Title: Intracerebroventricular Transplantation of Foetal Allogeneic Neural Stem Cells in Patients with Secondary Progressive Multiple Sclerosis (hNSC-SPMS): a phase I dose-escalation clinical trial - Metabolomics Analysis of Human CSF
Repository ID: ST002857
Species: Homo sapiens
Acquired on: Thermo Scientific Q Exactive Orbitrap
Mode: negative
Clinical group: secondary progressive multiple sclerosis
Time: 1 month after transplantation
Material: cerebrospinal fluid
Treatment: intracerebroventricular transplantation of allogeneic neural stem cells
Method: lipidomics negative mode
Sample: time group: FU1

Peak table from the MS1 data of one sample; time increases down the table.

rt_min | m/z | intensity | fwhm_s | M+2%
2.44 | 659.0269 | 4.6e4 | 8 | -
2.45 | 511.0071 | 1.1e5 | 10 | -
2.45 | 664.0542 | 1.0e5 | 7 | -
2.45 | 639.0336 | 9.0e4 | 6 | -
2.45 | 759.0428 | 8.6e4 | 4 | -
2.45 | 418.9593 | 7.8e4 | 12 | -
2.45 | 314.0939 | 5.9e4 | 4 | -
2.45 | 554.3463 | 5.0e4 | 7 | -
2.45 | 507.0487 | 4.2e4 | 7 | -
2.45 | 157.0608 | 3.4e4 | 6 | -
2.45 | 137.0262 | 2.5e4 | 9 | -
2.45 | 154.0498 | 2.2e4 | 12 | -
2.46 | 683.0923 | 1.1e5 | 8 | -
2.46 | 645.0651 | 7.5e4 | 5 | -
2.46 | 391.0194 | 6.7e4 | 4 | -
2.46 | 390.3128 | 5.2e4 | 4 | -
2.46 | 239.1613 | 5.1e4 | 6 | -
2.46 | 197.0930 | 3.7e4 | 6 | -
2.46 | 172.0969 | 3.3e4 | 8 | -
2.47 | 259.1188 | 9.5e4 | 5 | -
2.47 | 261.0418 | 9.1e4 | 14 | -
2.47 | 148.0757 | 7.6e4 | 8 | -
2.47 | 600.1099 | 7.2e4 | 7 | -
2.47 | 269.1510 | 6.5e4 | 32 | -
2.47 | 169.0974 | 5.7e4 | 19 | -
2.47 | 434.0118 | 4.9e4 | 15 | -
2.47 | 285.0827 | 4.0e4 | 6 | -
2.47 | 491.0896 | 3.6e4 | 3 | -
2.47 | 447.0810 | 6.2e4 | 8 | -
2.47 | 305.1976 | 6.2e4 | 17 | -
2.47 | 437.0251 | 4.1e4 | 5 | -
2.47 | 317.0549 | 3.8e4 | 3 | -
2.47 | 155.0814 | 2.6e4 | 8 | -
2.48 | 238.6765 | 5.7e4 | 2 | -
2.48 | 573.0901 | 4.4e4 | 7 | -
2.49 | 333.1383 | 5.7e4 | 12 | -
2.49 | 684.0931 | 4.1e4 | 3 | -
2.49 | 242.2211 | 4.0e4 | 3 | -
2.49 | 509.0282 | 3.7e4 | 3 | -
2.50 | 613.0757 | 9.3e4 | 5 | -
2.50 | 506.0516 | 6.3e4 | 9 | -
2.50 | 327.0939 | 5.5e4 | 3 | -
2.50 | 270.2523 | 4.2e4 | 3 | -
2.51 | 182.0816 | 5.1e4 | 12 | -
2.52 | 407.0853 | 1.1e5 | 3 | -
2.52 | 748.1446 | 6.9e4 | 8 | -
2.52 | 212.1287 | 5.3e4 | 31 | -
2.53 | 321.0625 | 9.9e4 | 8 | -
2.53 | 224.6759 | 8.0e4 | 5 | -
2.53 | 228.1599 | 7.7e4 | 31 | -
2.53 | 302.0227 | 4.1e4 | 5 | -
2.56 | 149.1984 | 8.9e4 | 7 | -
2.56 | 477.2489 | 8.8e4 | 21 | -
2.56 | 165.2613 | 7.3e4 | 10 | -
2.56 | 164.8175 | 6.8e4 | 8 | -
2.56 | 267.0542 | 6.7e4 | 7 | -
2.56 | 222.1242 | 6.0e4 | 9 | -
2.56 | 377.0386 | 5.7e4 | 11 | -
2.58 | 654.0882 | 8.4e4 | 5 | -
2.58 | 213.1492 | 5.0e4 | 17 | -
2.59 | 432.1237 | 9.2e4 | 11 | -
2.59 | 736.0944 | 7.9e4 | 7 | -
2.59 | 152.0706 | 5.5e4 | 16 | -
2.59 | 365.2670 | 1.1e5 | 8 | -
2.59 | 910.1884 | 8.1e4 | 6 | -
2.59 | 151.0125 | 8.1e4 | 7 | -
2.59 | 235.9737 | 6.9e4 | 13 | -
2.61 | 170.1178 | 9.9e4 | 81 | -
2.61 | 230.1396 | 9.0e4 | 91 | -
2.61 | 143.0451 | 6.7e4 | 15 | -
2.61 | 157.0971 | 6.1e4 | 15 | -
2.61 | 303.0029 | 6.1e4 | 13 | -
2.62 | 599.0806 | 7.7e4 | 3 | -
2.62 | 436.2060 | 7.4e4 | 11 | -
2.63 | 159.9485 | 3.7e4 | 4 | -
2.64 | 279.2334 | 1.1e5 | 5 | -
2.64 | 168.1019 | 3.0e4 | 4 | -
2.65 | 598.0811 | 1.2e5 | 13 | -
2.65 | 316.0577 | 9.4e4 | 14 | -
2.65 | 234.9758 | 7.1e4 | 16 | -
2.65 | 171.1017 | 5.0e4 | 8 | -
2.65 | 157.0859 | 4.8e4 | 9 | -
2.65 | 317.0550 | 4.6e4 | 6 | -
2.65 | 655.0663 | 4.5e4 | 5 | -
2.65 | 199.1331 | 4.5e4 | 6 | -
2.66 | 579.1797 | 9.8e4 | 2 | -
2.66 | 393.0702 | 8.3e4 | 10 | -
2.66 | 165.1021 | 3.1e4 | 3 | -
2.67 | 531.0469 | 1.1e5 | 5 | -
2.67 | 525.2486 | 7.3e4 | 5 | -
2.68 | 305.9638 | 8.6e4 | 13 | -
2.68 | 661.0252 | 8.1e4 | 9 | -
2.70 | 463.3280 | 1.1e5 | 4 | -
2.70 | 333.1383 | 9.3e4 | 11 | -
2.70 | 388.0619 | 6.0e4 | 6 | -
2.71 | 1000.2557 | 7.8e4 | 6 | -
2.74 | 397.0665 | 1.2e5 | 8 | -
2.74 | 475.1311 | 1.0e5 | 8 | -
2.74 | 317.0803 | 7.7e4 | 13 | -
2.74 | 381.0538 | 7.7e4 | 8 | -
2.74 | 297.5825 | 7.2e4 | 19 | -
2.74 | 421.0479 | 7.2e4 | 7 | -
2.74 | 224.6706 | 5.6e4 | 8 | -
2.76 | 697.1646 | 1.1e5 | 7 | -
2.76 | 179.9053 | 9.0e4 | 23 | -
2.76 | 433.0286 | 9.0e4 | 17 | -
2.76 | 323.2208 | 6.2e4 | 8 | -
2.77 | 418.9599 | 1.1e5 | 10 | -
2.77 | 415.0925 | 1.1e5 | 7 | -
2.77 | 217.0389 | 8.1e4 | 17 | -
2.77 | 530.1375 | 7.6e4 | 12 | -
2.77 | 143.0702 | 2.6e4 | 8 | -
2.78 | 1061.1840 | 9.5e4 | 11 | -
2.78 | 391.0193 | 9.1e4 | 7 | -
2.78 | 312.4975 | 6.8e4 | 8 | -
2.78 | 149.1986 | 5.6e4 | 6 | -
2.78 | 159.9485 | 3.6e4 | 5 | -
2.80 | 804.1067 | 9.3e4 | 10 | -
2.81 | 407.2653 | 1.2e5 | 27 | -
2.81 | 146.9649 | 1.1e5 | 74 | -
2.81 | 670.1205 | 8.1e4 | 3 | -
2.81 | 159.9746 | 5.7e4 | 39 | -
2.81 | 167.0816 | 4.4e4 | 15 | -
2.82 | 749.1454 | 8.5e4 | 3 | -
2.82 | 156.9800 | 3.9e4 | 11 | -
2.83 | 750.1457 | 8.4e4 | 5 | -
2.84 | 372.0488 | 6.9e4 | 3 | -
2.85 | 179.0556 | 1.1e5 | 14 | -
2.85 | 148.0756 | 8.3e4 | 3 | -
2.86 | 725.0864 | 6.8e4 | 7 | -
2.87 | 338.9906 | 1.1e5 | 7 | -
2.87 | 264.9832 | 6.3e4 | 7 | -
2.89 | 226.9866 | 1.1e5 | 8 | -
2.89 | 686.1708 | 9.6e4 | 8 | -
2.91 | 469.0879 | 9.0e4 | 7 | -
2.91 | 359.0119 | 7.5e4 | 10 | -
2.93 | 655.0668 | 1.1e5 | 16 | -
2.93 | 1115.2116 | 9.9e4 | 3 | -
2.94 | 316.0575 | 5.6e4 | 7 | -
2.96 | 351.2516 | 7.1e4 | 4 | -
2.96 | 425.2763 | 7.0e4 | 3 | -
2.96 | 616.1297 | 6.3e4 | 8 | -
2.96 | 823.1672 | 5.4e4 | 4 | -
2.96 | 221.1292 | 4.3e4 | 13 | -
2.97 | 613.0764 | 1.2e5 | 4 | -
2.97 | 403.0927 | 1.1e5 | 11 | -
2.97 | 688.1135 | 6.4e4 | 6 | -
2.97 | 786.0539 | 6.3e4 | 2 | -
2.97 | 535.1541 | 6.1e4 | 6 | -
2.97 | 641.0142 | 5.2e4 | 10 | -
2.97 | 201.9369 | 4.4e4 | 3 | -
2.98 | 163.0606 | 4.1e4 | 10 | -
2.98 | 151.0866 | 3.6e4 | 4 | -
2.99 | 571.1119 | 9.7e4 | 6 | 56
2.99 | 771.1153 | 9.1e4 | 8 | -
2.99 | 832.0836 | 8.0e4 | 9 | -
2.99 | 403.3066 | 6.5e4 | 5 | -
2.99 | 376.0421 | 5.7e4 | 6 | -
2.99 | 643.1060 | 4.8e4 | 8 | -
2.99 | 321.0503 | 3.2e4 | 7 | -
2.99 | 227.0284 | 2.8e4 | 9 | -
3.00 | 415.0925 | 1.0e5 | 5 | -
3.00 | 725.1259 | 8.8e4 | 8 | -
3.00 | 1147.2764 | 6.8e4 | 4 | -
3.00 | 450.0786 | 5.3e4 | 7 | -
3.00 | 567.0880 | 4.7e4 | 8 | -
3.00 | 681.1501 | 4.4e4 | 5 | -
3.00 | 211.0634 | 3.7e4 | 8 | -
3.00 | 404.0935 | 3.4e4 | 9 | -
3.03 | 274.9720 | 1.1e5 | 4 | -
3.03 | 806.1032 | 1.1e5 | 10 | -
3.03 | 343.0528 | 8.4e4 | 6 | -
3.03 | 590.0705 | 8.2e4 | 7 | -
3.03 | 305.9638 | 7.7e4 | 8 | -
3.03 | 703.1441 | 7.5e4 | 4 | -
3.03 | 453.0378 | 7.5e4 | 6 | -
3.03 | 479.0722 | 7.4e4 | 8 | -
3.03 | 1149.2750 | 7.3e4 | 4 | -
3.03 | 699.1491 | 6.3e4 | 8 | -
3.03 | 563.1303 | 6.2e4 | 6 | -
3.03 | 710.1657 | 6.0e4 | 5 | -
3.03 | 884.1135 | 5.8e4 | 11 | -
3.03 | 505.1064 | 5.4e4 | 7 | -
3.03 | 380.0011 | 5.2e4 | 4 | -
3.03 | 414.9977 | 4.8e4 | 8 | -
3.03 | 283.0860 | 4.6e4 | 17 | -
3.03 | 1358.2757 | 3.5e4 | 5 | -
3.04 | 232.9243 | 8.1e4 | 13 | -
3.04 | 389.0579 | 8.0e4 | 5 | -
3.04 | 165.2614 | 7.8e4 | 4 | -
3.04 | 735.0633 | 6.7e4 | 7 | -
3.04 | 397.3322 | 6.4e4 | 10 | -
3.04 | 168.0363 | 6.0e4 | 9 | -
3.04 | 732.1183 | 5.1e4 | 8 | -
3.04 | 149.1985 | 4.9e4 | 4 | -
3.04 | 1267.2262 | 4.5e4 | 6 | -
3.04 | 243.0534 | 4.3e4 | 9 | -
3.04 | 478.2519 | 3.2e4 | 7 | -
3.04 | 615.1605 | 3.0e4 | 3 | -
3.04 | 785.0934 | 2.5e4 | 5 | -
3.04 | 243.9531 | 2.3e4 | 37 | -
3.05 | 717.1045 | 9.9e4 | 6 | -
3.05 | 1343.2068 | 8.0e4 | 5 | -
3.05 | 642.1078 | 7.6e4 | 8 | -
3.05 | 833.0825 | 7.3e4 | 6 | -
3.05 | 1208.2462 | 6.8e4 | 4 | -
3.05 | 492.9956 | 6.7e4 | 9 | -
3.05 | 297.2800 | 6.4e4 | 10 | -
3.05 | 753.1027 | 6.4e4 | 5 | -
3.05 | 1207.2517 | 4.5e4 | 4 | -
3.05 | 1210.2411 | 3.5e4 | 6 | -
3.07 | 767.2054 | 3.1e4 | 6 | -
3.08 | 565.0164 | 4.8e4 | 8 | -
3.09 | 226.1445 | 3.2e4 | 59 | -
3.10 | 411.3482 | 5.6e4 | 10 | -
3.10 | 657.0664 | 3.6e4 | 9 | -
3.10 | 835.1331 | 2.5e4 | 7 | -
3.11 | 222.6832 | 3.6e4 | 7 | -
3.11 | 432.0329 | 2.1e4 | 5 | -
3.11 | 236.1403 | 2.7e4 | 38 | -
3.11 | 284.1620 | 1.5e4 | 36 | -
3.12 | 715.1260 | 6.4e4 | 5 | -
3.12 | 685.1491 | 4.0e4 | 2 | -
3.12 | 882.0844 | 2.1e4 | 7 | -
3.12 | 687.1145 | 9.0e4 | 14 | -
3.12 | 721.1276 | 8.6e4 | 3 | -
3.12 | 749.1392 | 8.5e4 | 9 | -
3.12 | 723.1239 | 8.3e4 | 4 | -
3.12 | 722.1276 | 6.5e4 | 3 | -
3.12 | 327.0943 | 3.7e4 | 3 | -
3.12 | 387.0614 | 3.6e4 | 7 | -
3.12 | 729.0880 | 2.7e4 | 8 | -
3.12 | 167.0898 | 2.2e4 | 32 | -
3.12 | 896.1885 | 2.1e4 | 4 | -
3.12 | 819.1383 | 2.0e4 | 7 | -
3.13 | 687.1479 | 1.8e4 | 3 | -
3.14 | 625.1491 | 8.9e4 | 4 | 45
3.14 | 463.0600 | 4.8e4 | 6 | -
3.14 | 834.1914 | 4.8e4 | 5 | -
3.14 | 148.0758 | 4.5e4 | 48 | -
3.14 | 688.1458 | 3.3e4 | 4 | -
3.14 | 207.1135 | 2.9e4 | 47 | -
3.14 | 566.0184 | 1.8e4 | 3 | -
3.14 | 445.3536 | 1.7e4 | 4 | -
3.14 | 227.0286 | 1.6e4 | 4 | -
3.15 | 953.1244 | 4.3e4 | 10 | -
3.15 | 915.6005 | 3.1e4 | 3 | -
3.15 | 661.1260 | 3.1e4 | 4 | -
3.15 | 836.1891 | 2.0e4 | 4 | -
3.15 | 241.1559 | 1.6e4 | 48 | -
3.16 | 833.1915 | 5.4e4 | 5 | -
3.16 | 669.1747 | 5.1e4 | 7 | -
3.16 | 817.2126 | 3.3e4 | 5 | -
3.16 | 657.1586 | 2.6e4 | 8 | -
3.16 | 841.2238 | 2.2e4 | 2 | -
3.16 | 426.3675 | 1.7e4 | 4 | -
3.16 | 211.0636 | 1.5e4 | 3 | -
3.16 | 954.1239 | 4.4e4 | 10 | -
3.16 | 885.1142 | 4.4e4 | 18 | -
3.16 | 871.1657 | 2.9e4 | 7 | -
3.16 | 981.0988 | 2.3e4 | 3 | -
3.17 | 824.1469 | 1.1e5 | 6 | 71
3.17 | 761.1507 | 6.0e4 | 4 | 51
3.17 | 921.1334 | 3.0e4 | 7 | 78
3.17 | 869.1681 | 2.8e4 | 8 | -
3.17 | 816.1792 | 1.9e4 | 4 | -
3.17 | 819.5946 | 1.4e4 | 5 | -
3.18 | 425.3638 | 5.3e4 | 11 | -
3.18 | 284.9909 | 1.5e4 | 27 | -
3.18 | 205.0978 | 1.5e4 | 7 | -
3.19 | 727.1089 | 2.6e4 | 12 | -
3.20 | 656.0892 | 3.3e4 | 8 | -
3.20 | 639.1283 | 3.3e4 | 5 | -
3.20 | 521.1013 | 7.2e4 | 5 | -
3.20 | 202.0982 | 1.2e4 | 26 | -
3.21 | 202.0289 | 4.4e4 | 5 | -
3.21 | 875.1449 | 3.4e4 | 6 | -
3.21 | 669.1421 | 3.2e4 | 3 | -
3.21 | 191.0821 | 1.6e4 | 29 | -
3.21 | 647.1305 | 1.5e4 | 5 | -
3.22 | 227.1399 | 1.2e4 | 3 | -
3.22 | 857.0940 | 1.2e5 | 7 | 84
3.22 | 325.3114 | 3.6e4 | 6 | -
3.22 | 784.1126 | 2.7e4 | 6 | -
3.22 | 835.1337 | 2.0e4 | 4 | -
3.22 | 220.1092 | 1.6e4 | 25 | -
3.22 | 267.1718 | 1.4e4 | 64 | -
3.22 | 196.0974 | 1.3e4 | 8 | -
3.23 | 655.0888 | 7.7e4 | 6 | -
3.24 | 877.2167 | 1.1e5 | 3 | 71
3.24 | 894.2063 | 1.1e5 | 3 | 50
3.24 | 827.1742 | 4.9e4 | 7 | 58
3.24 | 439.3794 | 3.1e4 | 9 | -
3.24 | 876.1461 | 2.8e4 | 16 | -
3.24 | 837.1315 | 1.4e4 | 2 | -
3.24 | 241.1193 | 1.2e4 | 6 | -
3.24 | 817.1589 | 1.1e4 | 4 | -
3.25 | 867.1878 | 7.2e4 | 4 | 97
3.25 | 931.1323 | 5.0e4 | 7 | 42
3.25 | 713.0525 | 4.7e4 | 10 | 65
3.25 | 239.1402 | 2.0e4 | 38 | -
3.25 | 210.1245 | 1.9e4 | 36 | -
3.25 | 836.1334 | 1.5e4 | 4 | -
3.25 | 175.0869 | 1.4e4 | 4 | -
3.25 | 244.1554 | 1.2e4 | 3 | -
3.25 | 956.1554 | 7.5e4 | 6 | 79
3.25 | 204.1140 | 1.7e4 | 38 | -
3.25 | 199.1085 | 1.3e4 | 63 | -
3.25 | 573.1096 | 1.3e4 | 6 | -
3.26 | 929.1334 | 4.0e4 | 7 | -
3.26 | 222.1246 | 3.4e4 | 48 | -
3.26 | 977.1896 | 1.7e4 | 4 | -
3.26 | 227.0289 | 1.5e4 | 3 | -
3.26 | 288.0310 | 1.3e4 | 4 | -
3.27 | 716.0535 | 1.2e4 | 3 | -
3.27 | 192.1138 | 1.8e4 | 42 | -
3.27 | 166.0978 | 1.7e4 | 28 | -
3.28 | 190.0980 | 2.7e4 | 45 | -
3.28 | 208.1087 | 1.8e4 | 40 | -
3.28 | 234.1249 | 1.5e4 | 19 | -
3.28 | 209.0929 | 1.4e4 | 62 | -
3.28 | 270.1464 | 1.2e4 | 40 | -
3.28 | 239.2015 | 1.1e4 | 4 | -
3.29 | 283.0290 | 5.7e4 | 23 | -
3.29 | 330.0234 | 1.8e4 | 17 | -
3.29 | 479.3741 | 1.5e4 | 4 | -
3.29 | 237.1244 | 1.3e4 | 49 | -
3.29 | 183.1020 | 1.3e4 | 4 | -
3.29 | 152.0819 | 1.2e4 | 4 | -
3.29 | 150.0550 | 1.2e4 | 7 | -
3.29 | 210.0664 | 1.1e4 | 4 | -
3.29 | 339.3271 | 8.9e4 | 4 | -
3.29 | 164.0821 | 3.9e4 | 59 | -
3.29 | 269.0133 | 3.7e4 | 24 | -
3.29 | 219.0071 | 1.5e4 | 4 | -
3.29 | 127.0865 | 1.2e4 | 70 | -
3.29 | 233.1296 | 1.0e4 | 3 | -
3.29 | 425.3639 | 9.7e3 | 3 | -
3.30 | 188.0097 | 3.8e4 | 25 | -
3.30 | 224.1288 | 2.0e4 | 40 | -
3.30 | 379.0041 | 1.8e4 | 26 | -
3.30 | 285.0267 | 1.3e4 | 3 | -
3.30 | 185.0813 | 1.3e4 | 7 | -
3.30 | 226.1082 | 1.1e4 | 3 | -
3.30 | 148.0506 | 1.1e4 | 5 | -
3.30 | 182.0928 | 1.1e4 | 4 | -
3.30 | 169.0862 | 1.0e4 | 7 | -
3.31 | 343.0375 | 7.8e4 | 27 | 31
3.31 | 951.2363 | 3.4e4 | 3 | 89
3.31 | 767.2056 | 3.0e4 | 5 | -
3.31 | 453.3954 | 2.7e4 | 6 | -
3.31 | 331.0193 | 1.8e4 | 22 | -
3.31 | 583.1022 | 1.6e4 | 9 | -
3.31 | 492.0914 | 1.3e4 | 3 | -
3.31 | 253.1558 | 1.2e4 | 4 | -
3.32 | 970.2249 | 3.2e4 | 3 | -
3.32 | 943.2050 | 3.1e4 | 2 | -
3.32 | 968.2262 | 2.9e4 | 4 | -
3.32 | 969.2268 | 2.9e4 | 3 | -
3.32 | 941.2064 | 2.6e4 | 3 | -
3.32 | 177.1026 | 1.9e4 | 31 | -
3.32 | 615.1613 | 1.6e4 | 3 | -
3.32 | 262.1562 | 1.6e4 | 24 | -
3.32 | 206.0932 | 1.4e4 | 32 | -
3.32 | 223.1202 | 1.4e4 | 7 | -
3.32 | 194.1181 | 1.2e4 | 5 | -
3.32 | 189.0068 | 4.8e4 | 29 | -
3.32 | 563.1300 | 2.5e4 | 8 | -
3.32 | 761.5846 | 2.4e4 | 4 | -
3.32 | 254.9976 | 2.0e4 | 20 | -
3.32 | 675.1275 | 1.8e4 | 7 | -
3.32 | 564.1310 | 1.7e4 | 3 | -
3.32 | 669.1423 | 1.6e4 | 3 | -
3.32 | 510.1197 | 1.2e4 | 11 | -
3.32 | 243.0534 | 1.1e4 | 3 | -
3.33 | 654.1447 | 2.5e4 | 5 | -
3.33 | 299.0066 | 1.8e4 | 29 | -
3.33 | 594.6338 | 1.6e4 | 2 | -
3.33 | 451.0410 | 1.5e4 | 6 | -
3.33 | 224.9739 | 1.2e4 | 19 | -
3.33 | 156.9801 | 1.2e4 | 40 | -
3.33 | 150.9878 | 1.0e4 | 4 | -
3.33 | 199.0457 | 1.0e4 | 5 | -
3.34 | 359.0152 | 5.6e4 | 30 | -
3.34 | 315.0064 | 2.5e4 | 28 | -
3.34 | 874.1631 | 1.3e4 | 3 | -
3.34 | 207.0875 | 1.2e4 | 5 | -
3.34 | 175.0870 | 1.1e4 | 11 | -
3.34 | 386.9834 | 9.7e3 | 6 | -
3.35 | 223.3764 | 3.8e4 | 6 | -
3.35 | 222.6780 | 2.2e4 | 5 | -
3.35 | 563.4689 | 1.9e4 | 3 | -
3.35 | 534.3550 | 1.7e4 | 22 | -
3.35 | 790.5615 | 1.3e4 | 2 | -
3.35 | 239.4462 | 1.3e4 | 3 | -
3.35 | 656.1595 | 1.1e4 | 10 | -
3.35 | 460.0757 | 1.0e4 | 4 | -
3.36 | 353.3430 | 4.8e4 | 6 | -
3.36 | 344.9993 | 4.4e4 | 24 | -
3.36 | 330.9838 | 2.6e4 | 22 | -
